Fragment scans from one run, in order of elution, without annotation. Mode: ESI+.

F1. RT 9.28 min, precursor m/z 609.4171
81.0321[76]
87.0454[63]
115.0750[33]
156.0748[33]
186.1245[74]
203.1346[48]
215.1391[43]
228.8159[47]
244.1628[89]
247.8243[40]
248.1570[36]
280.2705[51]
299.0659[44]
340.3629[47]
397.2646[43]
408.2493[39]
447.3313[75]
609.4116[1000]

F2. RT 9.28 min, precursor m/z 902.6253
87.0392[19]
99.0771[29]
117.0914[56]
175.1369[26]
217.1696[20]
233.1692[26]
234.1783[16]
273.1823[15]
626.9429[17]
735.4619[19]
898.9543[23]
899.1434[25]
899.2995[20]
899.6221[58]
899.6770[16]
900.1394[151]
900.6470[251]
902.6260[1000]

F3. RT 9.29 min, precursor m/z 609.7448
87.0455[131]
101.0518[55]
186.1246[93]
190.9075[109]
208.1330[66]
248.1662[60]
291.2232[122]
300.9732[75]
310.3156[57]
313.1928[73]
329.1819[58]
344.9054[60]
356.8992[53]
445.2711[53]
447.2854[55]
506.3188[64]
607.7561[122]
609.7485[1000]

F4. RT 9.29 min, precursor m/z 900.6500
101.0718[96]
115.0740[110]
117.0924[335]
175.1305[335]
291.2287[171]
331.2188[92]
505.3292[129]
563.3726[125]
621.4130[112]
677.4449[107]
795.5422[105]
815.5446[127]
841.5802[154]
896.7051[178]
897.6529[215]
898.1314[121]
898.6585[125]
900.6436[1000]

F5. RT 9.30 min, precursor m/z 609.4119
87.0418[40]
101.0710[53]
117.0909[57]
175.1353[44]
186.1246[99]
190.9009[49]
215.1428[109]
233.1757[71]
243.1587[37]
244.1676[47]
247.8230[41]
267.1788[61]
331.2208[34]
409.2775[41]
588.8172[42]
607.4143[42]
607.5266[45]
609.4136[1000]

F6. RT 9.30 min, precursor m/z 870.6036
87.0439[402]
108.0864[117]
117.0876[143]
200.1221[214]
280.2661[262]
298.2768[172]
612.9215[100]
692.6548[345]
693.6590[248]
710.6667[1000]
711.6703[293]
764.5331[103]
849.5640[238]
850.0809[160]
850.5706[97]
867.6170[98]
868.1235[112]
870.6052[729]

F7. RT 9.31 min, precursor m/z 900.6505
81.0281[143]
115.0801[135]
117.0914[439]
175.1327[251]
176.1385[146]
186.1255[146]
215.1562[124]
365.1386[197]
795.5485[167]
841.9084[151]
854.6030[178]
892.1477[162]
895.7098[164]
896.7319[127]
897.2797[132]
898.6945[137]
899.1368[178]
900.6428[1000]

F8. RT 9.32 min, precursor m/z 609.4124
115.0740[61]
157.1220[66]
221.1163[59]
233.1601[59]
233.1759[81]
291.2154[97]
303.7088[61]
344.8979[61]
409.2697[75]
429.2777[77]
436.9868[68]
438.8099[61]
448.2964[70]
467.3045[75]
545.3646[77]
607.0995[92]
607.5234[72]
609.4120[1000]

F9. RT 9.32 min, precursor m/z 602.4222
81.0170[615]
81.0326[1000]
157.1046[600]
215.1450[908]
233.1736[692]
247.8313[508]
273.1871[569]
279.1701[508]
286.8565[615]
351.0710[554]
365.1334[708]
371.2405[539]
409.2703[600]
438.7923[754]
445.2705[615]
487.3246[969]
505.3158[554]
532.8433[523]

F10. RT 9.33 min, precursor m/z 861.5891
81.0313[355]
87.0439[1000]
101.0957[89]
117.0902[258]
145.0821[119]
175.1302[186]
186.1223[106]
200.1184[147]
203.1287[113]
229.1169[116]
229.1424[152]
233.1743[104]
258.1659[246]
261.1700[126]
287.1821[284]
291.2108[116]
316.2058[101]
778.5594[89]

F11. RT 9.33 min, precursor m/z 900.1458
81.0292[206]
115.0743[183]
117.0890[742]
175.1340[202]
233.1762[460]
302.1880[234]
387.2274[179]
505.3397[179]
506.3490[206]
563.3741[194]
737.5048[210]
841.5533[175]
893.1567[262]
895.6489[206]
896.7098[433]
897.6277[222]
898.1697[206]
900.1578[1000]

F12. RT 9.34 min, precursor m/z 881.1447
87.0439[198]
99.0799[315]
115.0745[266]
117.0906[1000]
175.1328[312]
204.1532[252]
233.1745[548]
258.1589[133]
262.1982[238]
291.2081[256]
349.2526[119]
407.3002[121]
607.2642[107]
877.6818[303]
878.6288[191]
878.6755[247]
878.9506[126]
879.2831[326]

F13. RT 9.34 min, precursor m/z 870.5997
87.0444[599]
99.0794[190]
115.0750[206]
175.1300[193]
207.1229[257]
233.1700[169]
316.2101[209]
612.4221[206]
674.6487[174]
692.6625[332]
710.6621[476]
711.6686[273]
849.5685[540]
850.0335[176]
850.0825[385]
850.5748[583]
867.6213[211]
870.6013[1000]

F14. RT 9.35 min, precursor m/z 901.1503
99.0801[432]
115.0806[432]
117.0875[975]
157.1239[593]
175.1306[483]
190.9110[500]
233.1799[610]
313.1985[652]
389.2482[457]
447.2885[457]
587.5513[483]
621.4172[737]
795.5361[432]
853.5799[432]
892.1359[619]
899.1564[619]
899.6178[856]
901.1392[1000]

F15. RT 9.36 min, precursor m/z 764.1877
99.0801[47]
117.0902[116]
233.1721[57]
389.2541[50]
409.2669[33]
447.2913[106]
467.3078[59]
496.3329[41]
503.3203[31]
505.3309[38]
525.3431[33]
554.3697[34]
621.4178[58]
679.4636[50]
737.4999[58]
757.1955[31]
762.5444[139]
764.1939[1000]

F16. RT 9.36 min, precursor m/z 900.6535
101.0939[209]
117.0934[291]
233.1757[171]
273.1920[315]
331.2270[147]
371.2413[171]
603.4164[154]
621.4111[294]
679.4561[284]
736.4571[147]
737.5085[294]
738.4975[164]
764.1905[164]
815.0501[151]
853.5874[175]
897.1320[171]
897.6801[223]
900.6554[1000]

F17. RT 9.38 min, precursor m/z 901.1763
87.0435[1000]
99.0813[694]
175.1328[530]
203.1228[683]
215.1397[683]
337.1086[765]
389.2473[647]
505.3642[765]
563.3741[659]
679.4640[694]
735.5060[647]
795.5378[647]
814.5299[612]
896.7277[541]
898.9615[588]
899.1093[624]
899.1467[565]
899.6313[671]

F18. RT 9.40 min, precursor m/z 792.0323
87.0428[104]
99.0790[180]
117.0933[257]
157.1236[182]
177.1180[144]
190.9036[211]
203.1028[95]
590.7421[84]
705.4609[89]
768.5217[146]
769.0229[166]
788.5331[84]
788.8911[115]
789.0610[217]
789.5432[191]
789.5995[109]
790.0645[102]
792.0383[1000]

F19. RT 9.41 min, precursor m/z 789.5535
81.0296[415]
99.0772[421]
108.0831[329]
157.1206[388]
184.0776[428]
235.1577[303]
273.2251[309]
284.8052[316]
358.8197[296]
380.0194[342]
391.2523[290]
740.0243[290]
785.5115[908]
786.0250[382]
786.4193[303]
786.5599[1000]
787.0466[270]
789.5441[678]

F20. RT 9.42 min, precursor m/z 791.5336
99.0801[153]
157.1235[173]
190.9042[120]
206.1418[86]
215.1661[55]
233.1724[51]
235.1592[98]
264.1880[92]
445.2380[51]
505.3482[57]
747.4836[60]
769.0129[92]
769.0471[74]
788.5264[80]
788.5762[57]
789.0587[369]
789.5566[432]
791.5354[1000]

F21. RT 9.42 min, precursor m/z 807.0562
81.0268[83]
99.0792[193]
200.1308[97]
206.1396[146]
264.1807[144]
301.1511[80]
331.2291[85]
332.2278[83]
371.2469[108]
526.2436[87]
598.3854[85]
720.0275[83]
777.0041[87]
804.0677[222]
804.5894[198]
805.0714[125]
805.5209[226]
807.0467[1000]

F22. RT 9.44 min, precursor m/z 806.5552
87.0430[109]
89.0621[78]
99.0780[109]
157.1158[112]
186.1067[80]
216.1644[112]
287.1846[76]
293.7116[103]
309.2783[76]
316.6930[78]
341.8965[98]
439.8029[76]
525.3467[78]
670.9602[107]
802.5539[94]
804.0802[268]
804.5815[248]
806.5625[1000]

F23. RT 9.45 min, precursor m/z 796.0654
81.0302[156]
87.0464[88]
99.0802[194]
115.0730[83]
117.0905[250]
157.1212[421]
175.1366[148]
190.9041[99]
206.1386[428]
233.1726[120]
235.1623[198]
264.1815[104]
791.5377[128]
792.0374[1000]
792.5349[731]
793.0438[269]
793.4943[644]
794.5069[186]

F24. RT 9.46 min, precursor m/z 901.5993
87.0431[109]
115.0765[56]
117.0869[41]
157.1248[40]
190.9027[41]
203.1252[40]
233.1719[52]
878.6008[68]
879.1020[82]
879.5808[41]
879.6245[48]
880.0961[45]
898.9366[52]
899.0449[41]
899.1210[302]
899.5523[69]
899.6237[343]
901.5948[1000]

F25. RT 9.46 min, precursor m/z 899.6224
87.0453[517]
99.0810[169]
117.0895[167]
200.1240[159]
203.1228[188]
287.1795[220]
319.2069[152]
345.2256[162]
591.3705[145]
814.5328[174]
878.5955[350]
879.0945[599]
879.6041[217]
880.0993[157]
895.7033[321]
896.6486[174]
897.1540[167]
899.6263[1000]

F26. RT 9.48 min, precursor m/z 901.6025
81.0309[38]
87.0440[233]
115.0743[46]
117.0892[36]
203.1266[32]
553.2227[29]
587.5624[25]
878.5934[151]
879.0956[76]
880.0900[23]
898.2977[26]
898.9446[24]
899.1191[166]
899.2548[27]
899.6220[391]
899.7049[31]
899.9658[26]
901.5989[1000]

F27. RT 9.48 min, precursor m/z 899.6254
87.0447[434]
157.1173[91]
175.1301[89]
176.1311[99]
327.2325[83]
814.5626[91]
815.5706[140]
841.6052[87]
849.5811[93]
878.5931[335]
879.0992[250]
879.5992[237]
880.0822[116]
895.7385[116]
896.6431[138]
897.1432[218]
897.6547[165]
899.6303[1000]

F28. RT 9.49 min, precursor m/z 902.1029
81.0315[37]
87.0436[135]
117.0886[40]
157.1255[24]
203.1284[44]
233.1731[33]
261.1695[23]
849.5714[21]
850.0836[37]
878.5977[101]
879.0956[58]
879.6147[29]
880.0994[20]
899.1225[252]
899.2852[33]
899.6228[297]
900.1201[113]
902.1019[1000]

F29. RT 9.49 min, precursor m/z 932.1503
87.0427[24]
99.0831[31]
117.0882[30]
175.1291[46]
287.1945[20]
337.1013[47]
362.7498[20]
389.2413[26]
621.3845[20]
761.5966[19]
880.2849[27]
880.6128[57]
928.1715[20]
929.1688[154]
929.6800[157]
930.1722[95]
930.6368[151]
932.1461[1000]

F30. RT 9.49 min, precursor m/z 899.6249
81.0311[131]
87.0447[695]
88.0495[149]
101.0954[88]
117.0890[91]
215.1591[96]
261.1747[130]
417.2483[121]
814.5334[89]
842.2335[154]
878.5869[475]
879.0975[312]
879.5936[245]
895.6974[135]
896.6357[179]
896.7034[135]
896.9671[89]
899.6200[1000]

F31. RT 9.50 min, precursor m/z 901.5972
87.0446[109]
200.1192[30]
203.1265[68]
371.2442[21]
649.4002[23]
850.0851[23]
850.5868[25]
878.5997[85]
879.1000[86]
879.6226[37]
897.6450[20]
897.9536[20]
898.1558[33]
899.1233[331]
899.4269[22]
899.6288[390]
900.0483[20]
901.5988[1000]

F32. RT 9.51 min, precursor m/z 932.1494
99.0819[24]
117.0890[42]
175.1339[21]
383.2726[18]
505.3318[30]
554.8770[21]
561.3500[21]
621.4193[19]
679.4597[28]
880.6079[21]
880.9532[34]
928.6264[21]
929.1095[22]
929.1722[143]
929.6696[186]
930.1675[130]
930.6212[96]
932.1482[1000]

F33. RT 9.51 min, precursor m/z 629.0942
87.0455[46]
117.0897[118]
166.1289[33]
186.1226[93]
187.1296[34]
190.8997[105]
215.1465[39]
233.1837[53]
247.8349[36]
270.0046[36]
302.7139[48]
313.1048[48]
341.2189[41]
383.2585[41]
429.2895[40]
524.3472[34]
585.5366[47]
629.0938[1000]

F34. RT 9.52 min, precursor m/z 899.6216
81.0321[164]
87.0442[1000]
117.0895[220]
203.1265[244]
233.1729[98]
533.3459[94]
735.4507[129]
814.5322[103]
850.0825[183]
878.6030[436]
879.1118[214]
879.6024[232]
895.6000[141]
895.7068[197]
896.6346[223]
897.0488[108]
897.1440[110]
899.6215[835]

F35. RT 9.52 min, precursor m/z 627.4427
81.0295[739]
99.0798[674]
115.0756[674]
117.0866[511]
175.1317[989]
186.1240[674]
190.8965[554]
208.9119[511]
213.1087[522]
215.1435[728]
233.1701[489]
247.8407[511]
267.1828[467]
273.1889[1000]
429.2812[576]
505.3348[804]
608.7090[598]
621.4116[620]

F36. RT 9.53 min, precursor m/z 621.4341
81.0317[169]
117.0913[167]
175.1343[84]
186.1222[103]
190.9048[123]
215.1500[87]
229.1498[92]
244.1650[100]
331.2236[107]
337.1015[125]
351.2162[80]
380.7468[135]
389.2567[118]
525.3505[115]
618.7504[87]
619.3658[1000]
619.4506[151]
619.5391[122]

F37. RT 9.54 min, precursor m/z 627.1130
81.0326[625]
87.0431[500]
117.0929[933]
177.1192[385]
190.9008[1000]
215.1466[548]
233.1778[539]
245.0748[442]
247.8218[904]
267.8470[625]
329.1954[394]
331.2122[414]
363.9317[615]
447.2916[827]
458.3060[423]
513.1165[433]
545.3643[433]
615.4263[385]

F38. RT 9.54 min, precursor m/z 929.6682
87.0459[126]
99.0824[150]
117.0920[136]
157.1021[141]
175.1327[356]
186.1245[112]
302.2058[119]
337.1064[129]
447.2989[267]
505.3369[166]
685.3406[124]
737.5029[180]
756.0417[157]
795.5460[162]
844.0445[227]
911.6268[138]
926.6738[171]
929.6736[1000]

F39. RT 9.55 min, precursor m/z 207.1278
124.0852[82]
148.0861[240]
149.0745[26]
149.0924[31]
165.1128[410]
166.0669[25]
166.0972[241]
190.1087[28]
197.9753[17]
207.1240[1000]

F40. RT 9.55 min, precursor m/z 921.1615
117.0894[686]
157.1238[271]
175.1355[483]
215.1432[241]
233.1737[384]
244.1682[372]
247.9353[223]
321.9266[202]
331.2303[175]
447.2941[180]
565.9694[339]
621.4276[323]
677.9752[683]
679.4662[199]
737.5136[176]
789.9842[1000]
795.5410[246]
919.3100[185]

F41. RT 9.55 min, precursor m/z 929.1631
87.0471[104]
117.0906[184]
175.1295[150]
215.1458[196]
233.1752[131]
273.1961[165]
302.2092[131]
337.1036[121]
563.3876[167]
564.3781[115]
621.4174[271]
622.4328[111]
677.4435[115]
720.4915[113]
738.5021[246]
795.5837[109]
927.1887[261]
929.1681[1000]

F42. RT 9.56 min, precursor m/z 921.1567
115.0746[222]
117.0905[576]
157.1245[218]
175.1328[580]
186.1252[209]
215.1472[315]
233.1725[308]
245.9343[204]
247.9325[521]
273.1881[370]
331.7254[227]
677.9745[562]
679.4659[231]
789.9903[1000]
796.5411[208]
917.6147[190]
919.3098[238]
919.6424[252]

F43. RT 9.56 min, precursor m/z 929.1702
87.0416[131]
99.0796[246]
117.0913[248]
175.1324[265]
233.1751[220]
244.1664[119]
313.2005[126]
496.3375[169]
505.3362[150]
506.3480[166]
677.4601[117]
679.4681[241]
738.5022[131]
795.5428[187]
853.5695[143]
926.6898[276]
927.5986[143]
929.1711[1000]

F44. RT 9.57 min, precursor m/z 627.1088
81.0288[624]
115.0730[416]
117.0895[475]
157.1080[406]
175.1372[386]
186.1232[584]
190.8988[1000]
215.1458[911]
244.1667[515]
247.8312[495]
447.2862[416]
457.2035[664]
505.3353[535]
513.2477[822]
513.2737[762]
609.6800[525]
625.3784[772]
627.1047[664]

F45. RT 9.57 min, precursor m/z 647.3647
87.0446[46]
285.2904[44]
337.1043[1000]
338.1136[81]
645.4872[47]
647.3679[545]

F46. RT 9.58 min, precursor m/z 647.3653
337.1070[1000]
338.1066[91]
645.4834[42]
647.3619[415]

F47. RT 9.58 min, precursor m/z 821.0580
99.0806[89]
117.0846[72]
157.1208[137]
175.1358[67]
177.1147[56]
206.1407[89]
313.1986[62]
764.1926[105]
764.5272[102]
764.8381[91]
764.8641[118]
765.2010[64]
797.5640[102]
817.5480[59]
818.0793[121]
818.5775[335]
819.0792[140]
821.0568[1000]

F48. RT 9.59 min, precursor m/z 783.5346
87.0432[193]
99.0814[115]
101.0947[61]
117.0948[46]
157.1210[44]
166.1285[48]
305.8671[46]
330.2179[59]
337.1059[47]
364.2463[54]
438.2975[55]
737.5045[70]
764.5485[42]
780.5583[61]
781.2017[99]
781.5408[223]
781.8748[161]
783.5353[1000]

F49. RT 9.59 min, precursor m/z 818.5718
99.0786[199]
157.1283[390]
190.9030[164]
215.1708[251]
235.1557[199]
337.1045[428]
764.1771[373]
764.5222[728]
764.8702[627]
792.5367[160]
797.5497[300]
814.5264[537]
815.0331[829]
815.5506[1000]
816.0613[659]
816.1953[164]
816.5739[223]
818.5772[599]

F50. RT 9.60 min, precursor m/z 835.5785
87.0426[75]
99.0794[111]
115.0717[73]
203.1215[113]
302.1698[70]
337.1097[255]
663.5267[70]
664.5367[120]
727.4930[84]
783.4810[80]
783.5436[208]
783.8605[185]
784.2094[220]
784.5350[96]
832.1109[77]
833.0892[135]
833.6535[152]
835.5721[1000]

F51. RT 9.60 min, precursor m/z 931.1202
87.0450[112]
117.0908[56]
157.1214[71]
175.1287[78]
203.1267[50]
233.1708[71]
302.7090[42]
621.4210[47]
679.4603[55]
680.4662[48]
844.5994[51]
907.6241[137]
908.1135[64]
908.6115[46]
928.1396[244]
928.6519[252]
929.1619[411]
931.1202[1000]

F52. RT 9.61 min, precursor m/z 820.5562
81.0307[48]
117.0920[112]
157.1217[126]
215.1622[56]
293.2005[59]
371.2438[67]
764.4800[52]
764.5287[97]
764.8502[49]
765.5259[46]
797.5424[148]
798.0528[86]
798.5382[53]
816.5568[53]
817.0677[52]
818.0737[141]
818.5915[203]
820.5502[1000]

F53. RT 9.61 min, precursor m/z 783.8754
87.0457[86]
101.0966[78]
115.0749[51]
117.0927[55]
157.1187[55]
175.1340[103]
186.1230[73]
496.3299[52]
497.3271[49]
525.3477[43]
641.4388[48]
679.4492[50]
737.4894[55]
781.2094[94]
781.5361[204]
781.8845[155]
782.2227[300]
783.8745[1000]

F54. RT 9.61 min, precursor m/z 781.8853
87.0440[1000]
99.0785[290]
117.0919[390]
175.1355[276]
273.1950[290]
305.8713[351]
402.9281[469]
467.8011[342]
680.4670[259]
719.4915[430]
725.1597[250]
758.4425[268]
763.5142[254]
776.2255[263]
778.5525[395]
779.8719[342]
780.1449[268]
781.8818[934]

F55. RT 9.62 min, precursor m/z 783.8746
87.0446[113]
117.0896[54]
235.1530[52]
305.8821[48]
363.9171[42]
447.2974[43]
467.8067[36]
525.3526[51]
563.3729[61]
737.5007[49]
738.5012[43]
764.2013[38]
780.5426[37]
781.2100[83]
781.5352[114]
781.8813[135]
782.2203[175]
783.8734[1000]

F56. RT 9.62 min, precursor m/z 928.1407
81.0304[245]
87.0438[901]
117.0919[223]
175.1300[225]
203.1230[189]
228.1315[186]
313.1956[155]
371.2410[149]
445.2794[155]
664.5347[169]
879.6265[169]
907.6165[744]
908.1110[479]
908.6063[262]
924.0148[197]
925.6857[189]
926.1751[180]
928.1450[1000]

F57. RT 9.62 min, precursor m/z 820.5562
87.0392[64]
99.0823[53]
101.0975[61]
117.0927[77]
157.1212[84]
235.1624[46]
337.0985[44]
764.2069[70]
764.5337[105]
764.8547[61]
768.5296[58]
797.5536[120]
798.0509[46]
798.5551[59]
816.5679[61]
818.0787[248]
818.5696[203]
820.5587[1000]

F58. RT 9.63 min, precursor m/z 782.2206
87.0439[592]
117.0940[428]
175.1311[438]
200.1166[319]
233.1748[338]
244.1616[388]
296.1927[368]
380.2505[289]
409.2691[478]
496.3376[572]
505.3304[542]
612.4061[308]
737.5004[308]
777.5321[398]
778.5408[343]
780.2220[368]
780.5308[413]
782.2122[1000]

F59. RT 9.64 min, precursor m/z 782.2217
81.0313[281]
87.0439[400]
101.0959[233]
115.0765[212]
117.0917[217]
203.1260[174]
389.2513[374]
447.2833[221]
467.3235[174]
583.4022[219]
621.4277[212]
737.5069[174]
738.5095[181]
776.2314[209]
778.5595[224]
779.5100[188]
780.2542[221]
782.2235[1000]

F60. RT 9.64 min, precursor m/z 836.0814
87.0430[63]
157.1205[97]
206.1425[66]
268.9833[61]
337.1063[151]
365.1282[59]
663.5441[94]
664.5316[92]
782.8522[67]
783.1954[72]
783.5406[258]
783.8787[345]
784.2147[232]
815.5490[64]
833.1041[125]
833.6134[205]
834.1110[65]
836.0768[1000]

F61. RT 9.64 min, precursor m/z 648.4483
337.1051[1000]
338.1065[102]
648.4393[248]

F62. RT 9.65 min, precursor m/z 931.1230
81.0291[13]
87.0442[88]
117.0900[18]
399.2418[14]
441.3141[13]
663.5296[13]
880.2657[15]
907.6158[105]
908.1157[62]
908.6151[43]
909.1233[13]
921.1611[13]
926.6689[16]
927.1593[14]
928.1398[205]
928.6458[291]
929.1480[174]
931.1217[1000]

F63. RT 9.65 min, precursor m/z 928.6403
87.0429[406]
117.0903[150]
175.1319[81]
186.1200[132]
203.1297[191]
475.2942[86]
704.6160[82]
844.0373[111]
844.5794[80]
907.6047[398]
908.1185[410]
908.6188[285]
921.6245[85]
924.1634[100]
924.6142[71]
925.6602[139]
926.1439[91]
928.6426[1000]

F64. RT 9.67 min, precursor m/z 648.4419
337.1048[1000]
338.1069[157]
646.4327[41]
646.9166[60]
648.4422[609]

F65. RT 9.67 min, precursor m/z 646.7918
87.0443[61]
99.0823[72]
108.0848[61]
117.0920[100]
186.1237[46]
247.8216[44]
260.0401[47]
337.1052[1000]
338.1086[88]
365.2626[60]
389.2455[43]
641.4541[65]
642.9271[44]

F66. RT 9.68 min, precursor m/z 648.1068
117.0910[74]
337.1050[1000]
338.1070[238]
648.1066[582]

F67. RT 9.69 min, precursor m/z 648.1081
81.0326[44]
117.0912[96]
186.1206[42]
215.1432[53]
267.1729[49]
337.1056[1000]
338.1119[140]
646.4264[56]
648.1086[941]

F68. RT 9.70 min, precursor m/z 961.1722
87.0424[56]
117.0878[52]
175.1288[39]
337.0998[45]
429.2909[34]
911.6435[56]
953.3988[39]
956.9573[49]
957.2078[32]
957.6712[73]
957.9567[34]
957.9967[36]
958.0993[50]
958.1906[167]
958.6860[177]
959.1932[153]
959.6541[281]
961.1680[1000]

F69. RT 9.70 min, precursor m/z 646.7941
81.0282[59]
99.0828[46]
117.0905[65]
175.1313[75]
186.1223[48]
233.1736[64]
244.1636[48]
255.1576[85]
267.1784[106]
291.2276[49]
337.1024[1000]
380.2266[45]
429.2906[59]
467.3091[55]
563.3668[52]
608.4181[51]
641.4415[61]
646.7966[120]

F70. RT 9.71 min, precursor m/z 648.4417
81.0313[41]
99.0829[34]
117.0921[127]
175.1332[45]
186.1227[85]
215.1419[36]
244.1664[48]
247.8331[30]
248.1611[31]
267.1768[92]
337.1050[695]
338.1065[103]
389.2459[30]
646.4186[34]
646.9288[39]
648.4429[1000]

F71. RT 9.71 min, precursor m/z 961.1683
81.0323[20]
87.0434[23]
117.0902[27]
337.1024[29]
389.2488[21]
505.3559[20]
621.4251[19]
677.4445[24]
784.5573[23]
956.9904[24]
957.9802[29]
958.1885[99]
958.6933[112]
958.9019[25]
959.1877[77]
959.5437[19]
959.6437[92]
961.1680[1000]

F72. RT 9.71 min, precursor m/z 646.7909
81.0325[142]
87.0462[70]
117.0918[259]
175.1338[151]
215.1420[61]
233.1803[56]
248.1727[109]
273.1884[60]
286.8603[68]
306.2036[87]
337.1039[1000]
380.2411[65]
439.2844[60]
448.3005[61]
505.3366[74]
621.4143[64]
643.4699[61]
644.4738[57]

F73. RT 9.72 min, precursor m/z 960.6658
99.0787[17]
175.1304[25]
244.1686[18]
389.2618[19]
447.2975[26]
505.3255[18]
621.4174[24]
937.9620[18]
956.3516[23]
957.1871[20]
957.6622[52]
958.0203[28]
958.1278[27]
958.1931[163]
958.6061[18]
958.6918[233]
958.9955[17]
960.6678[1000]

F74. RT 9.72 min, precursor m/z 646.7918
81.0308[97]
117.0932[137]
175.1308[111]
215.1434[146]
233.1702[90]
244.1686[108]
248.1620[69]
267.1774[209]
305.8707[84]
331.2310[72]
337.0457[65]
337.1057[1000]
338.1049[82]
363.9120[95]
389.2495[153]
438.2942[64]
644.5333[75]
644.5767[70]

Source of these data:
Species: Homo sapiens
Acquired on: maXis
Sample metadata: material: feces
Study: Danone fermentation study
